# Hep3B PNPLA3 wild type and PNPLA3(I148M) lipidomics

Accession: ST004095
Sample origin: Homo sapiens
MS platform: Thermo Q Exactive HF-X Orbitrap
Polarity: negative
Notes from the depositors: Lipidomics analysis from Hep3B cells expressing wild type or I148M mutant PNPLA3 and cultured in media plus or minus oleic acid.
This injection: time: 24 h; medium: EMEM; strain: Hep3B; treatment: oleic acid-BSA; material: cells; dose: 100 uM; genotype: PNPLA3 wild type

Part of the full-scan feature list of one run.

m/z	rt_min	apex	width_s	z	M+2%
648.4696	14.19	4.2e4	49	-	-
897.6318	14.20	3.1e5	12	1	15
844.6078	14.20	2.8e5	10	-	-
826.6411	14.20	2.2e5	8	1	21
846.5984	14.22	3.1e5	14	1	21
840.6129	14.22	2.5e5	12	1	12
699.4966	14.22	5.7e4	27	-	-
769.6245	14.23	1.6e5	16	-	-
1036.5699	14.23	1.1e5	11	-	-
344.9790	14.23	7.9e4	73	-	-
710.6500	14.23	7.8e4	20	-	-
1367.8409	14.23	7.6e4	6	-	-
744.6023	14.23	7.4e4	7	-	-
935.6578	14.23	6.6e4	11	-	-
510.4977	14.23	4.9e4	4	-	-
962.5659	14.24	2.6e5	30	-	-
1591.2345	14.24	8.9e4	11	-	-
537.5252	14.24	5.6e4	25	-	-
743.6057	14.26	3.0e5	17	1	-
939.6042	14.26	1.1e5	8	-	-
1030.5524	14.26	1.0e5	9	1	-
304.9140	14.26	8.4e4	65	-	-
818.5735	14.27	3.6e5	4	1	-
908.6389	14.27	3.0e5	28	-	-
965.6422	14.27	1.5e5	5	1	-
783.5743	14.27	1.2e5	13	-	-
866.6284	14.27	1.1e5	11	1	-
889.5786	14.29	1.0e5	7	-	-
1261.8146	14.29	8.0e4	6	-	-
302.8268	14.29	5.3e4	6	-	-
1617.2480	14.30	1.2e5	12	-	-
1595.2030	14.30	1.2e5	12	-	-
1688.2026	14.30	6.1e4	5	-	-
688.5886	14.32	1.5e5	6	-	-
214.1346	14.32	1.5e5	246	-	-
786.5275	14.32	1.3e5	11	1	-
854.5318	14.32	7.8e4	4	-	-
239.0923	14.32	5.2e4	67	-	-
1646.2308	14.33	2.6e5	17	-	-
994.5989	14.33	2.0e5	13	1	-
906.5461	14.33	1.9e5	10	1	-
1673.2482	14.33	1.2e5	6	-	-
985.6166	14.33	1.1e5	8	-	-
764.3759	14.33	1.0e5	4	-	-
851.3344	14.33	8.6e4	5	-	-
968.5227	14.33	7.9e4	4	-	-
795.6371	14.35	4.3e5	14	1	24
1584.1923	14.35	2.5e5	5	1	50
900.5298	14.35	2.2e5	9	1	-
909.6419	14.35	2.2e5	27	1	-
1542.1449	14.35	1.7e5	4	1	-
849.5980	14.35	1.7e5	27	-	-
1648.2366	14.35	1.5e5	10	-	-
1265.8077	14.35	1.3e5	10	-	-
819.5943	14.35	1.2e5	22	-	-
1618.2538	14.35	9.9e4	9	-	-
942.5718	14.35	8.5e4	7	-	-
499.4356	14.35	7.8e4	25	-	-
1560.1849	14.36	3.0e5	9	1	-
839.6540	14.36	1.4e5	16	-	-
1643.2679	14.36	1.4e5	13	1	-
1139.7507	14.36	1.3e5	8	-	-
825.6494	14.36	1.3e5	15	-	-
776.8439	14.36	1.3e5	4	-	-
770.1816	14.36	1.3e5	5	-	-
866.0017	14.36	1.0e5	6	-	-
208.1518	14.36	9.8e4	22	-	-
848.5929	14.36	9.5e4	7	-	-
727.6478	14.36	8.2e4	31	-	-
1581.2287	14.36	8.0e4	6	-	-
479.1612	14.36	7.0e4	14	-	-
1516.1309	14.38	2.7e5	10	1	-
1620.2139	14.38	2.5e5	21	-	-
988.5799	14.38	2.0e5	12	1	-
1626.1658	14.38	1.1e5	10	1	-
208.1573	14.38	9.2e4	20	-	-
1647.2341	14.41	2.8e5	17	-	-
214.3867	14.41	2.5e5	18	-	-
1555.2154	14.41	2.2e5	8	1	50
832.6825	14.41	2.0e5	22	-	-
1622.2196	14.41	1.8e5	19	1	-
1138.7458	14.41	1.7e5	11	-	-
1503.1867	14.41	1.2e5	7	-	-
1594.1962	14.41	1.2e5	15	-	-
1645.2751	14.41	1.1e5	10	-	-
942.4991	14.41	1.1e5	10	-	-
836.6188	14.42	2.2e5	24	-	-
828.5164	14.42	1.7e5	8	-	-
916.5694	14.42	1.4e5	26	-	-
1506.1464	14.42	1.3e5	11	1	-
281.2490	14.42	1.2e5	7	-	-
850.5993	14.42	1.1e5	22	-	-
738.6701	14.44	1.8e5	9	-	-
1512.0959	14.44	1.3e5	7	1	-
948.5168	14.44	1.3e5	7	-	-
880.5299	14.45	4.0e5	11	1	-
776.5571	14.45	2.9e5	9	1	-
1621.2168	14.45	2.6e5	22	-	-
744.4539	14.45	1.6e5	8	-	-
1600.1496	14.45	1.6e5	11	1	-
